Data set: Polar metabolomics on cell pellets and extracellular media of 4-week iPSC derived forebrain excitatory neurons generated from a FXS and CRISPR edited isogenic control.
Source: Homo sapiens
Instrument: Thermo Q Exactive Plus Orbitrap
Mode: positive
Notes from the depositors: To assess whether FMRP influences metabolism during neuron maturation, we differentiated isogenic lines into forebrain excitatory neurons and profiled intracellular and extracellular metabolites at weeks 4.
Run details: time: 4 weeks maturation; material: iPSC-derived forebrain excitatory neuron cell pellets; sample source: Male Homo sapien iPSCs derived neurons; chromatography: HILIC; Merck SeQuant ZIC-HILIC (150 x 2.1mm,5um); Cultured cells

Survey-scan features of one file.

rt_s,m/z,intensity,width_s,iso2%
782,254.175,5.8e4,20,-
782,135.115,5.8e4,35,-
782,149.096,4.7e4,33,-
784,130.098,8.3e5,29,-
784,83.061,8.0e5,24,-
784,219.083,4.3e5,22,-
784,175.129,2.0e5,22,-
784,213.075,1.0e5,26,-
784,198.104,9.6e4,24,-
784,124.112,9.1e4,81,-
784,383.217,5.2e4,10,-
784,131.129,5.1e4,6,-
784,133.101,5.0e4,23,-
784,117.139,4.6e4,14,-
784,119.061,4.5e4,14,-
785,86.097,6.7e5,17,-
785,75.094,5.6e4,11,-
785,126.103,5.0e4,20,-
785,137.108,4.9e4,19,-
785,238.180,4.7e4,19,-
785,173.092,4.6e4,11,-
787,175.098,1.1e5,29,-
787,108.056,6.9e4,68,-
787,167.107,6.7e4,64,-
787,139.098,6.4e4,38,-
788,112.087,1.0e6,20,-
788,114.055,1.8e5,97,-
788,168.077,9.5e4,59,-
788,150.103,8.0e4,56,-
788,167.118,7.3e4,27,-
788,170.093,7.1e4,69,-
790,182.093,8.1e4,63,-
790,197.129,6.9e4,71,-
790,131.082,6.8e4,88,-
790,116.082,5.8e4,19,-
790,99.067,5.4e4,84,-
790,142.098,5.2e4,52,-
790,290.269,5.0e4,16,-
790,191.180,4.8e4,71,-
790,194.154,4.6e4,10,-
790,197.017,4.4e4,17,-
790,297.242,4.0e4,11,-
790,171.077,3.6e4,17,-
790,123.075,3.3e4,11,-
791,149.082,1.3e5,39,-
791,128.144,6.6e4,55,-
791,150.066,5.8e4,26,-
791,313.176,5.6e4,190,-
791,79.042,5.5e4,62,-
791,192.102,4.2e4,10,-
792,148.087,1.0e5,62,-
792,134.071,9.6e4,60,-
792,132.121,6.6e4,20,-
792,142.061,6.4e4,32,-
792,98.080,6.1e4,14,-
792,212.212,4.9e4,6,-
792,191.093,4.5e4,14,-
792,126.075,4.2e4,10,-
794,118.087,1.0e6,12,-
794,90.092,1.0e6,9,-
794,83.061,8.1e5,12,-
794,122.072,4.3e5,59,-
794,128.082,2.4e5,35,-
794,138.066,1.8e5,56,-
794,164.082,1.0e5,62,-
794,123.067,8.4e4,63,-
794,117.066,7.3e4,169,-
794,113.091,6.9e4,29,-
794,173.165,6.6e4,117,-
794,268.212,5.8e4,16,-
794,85.040,4.4e4,13,-
794,152.057,4.2e4,38,-
794,232.170,4.1e4,45,-
794,180.113,3.9e4,10,-
794,228.171,3.8e4,13,-
795,137.082,1.5e5,62,-
795,154.098,1.4e5,56,-
795,138.103,1.1e5,55,-
795,120.102,7.2e4,178,-
795,144.077,7.0e4,51,-
795,179.093,6.9e4,26,-
795,178.098,6.5e4,20,-
795,168.102,6.5e4,65,-
795,195.088,6.5e4,78,-
795,135.067,5.6e4,13,-
795,177.113,5.6e4,17,-
795,76.040,4.4e4,13,-
795,154.061,3.8e4,19,-
797,98.072,7.1e5,48,-
797,104.071,5.7e5,36,-
797,140.082,3.3e5,56,-
797,163.098,1.3e5,23,-
797,146.093,9.3e4,33,-
797,169.097,8.7e4,39,-
797,167.093,8.4e4,62,-
797,153.077,7.7e4,87,-
797,96.056,6.6e4,32,-
797,141.077,5.4e4,9,-
797,181.108,5.1e4,17,-
797,278.881,3.7e4,17,-
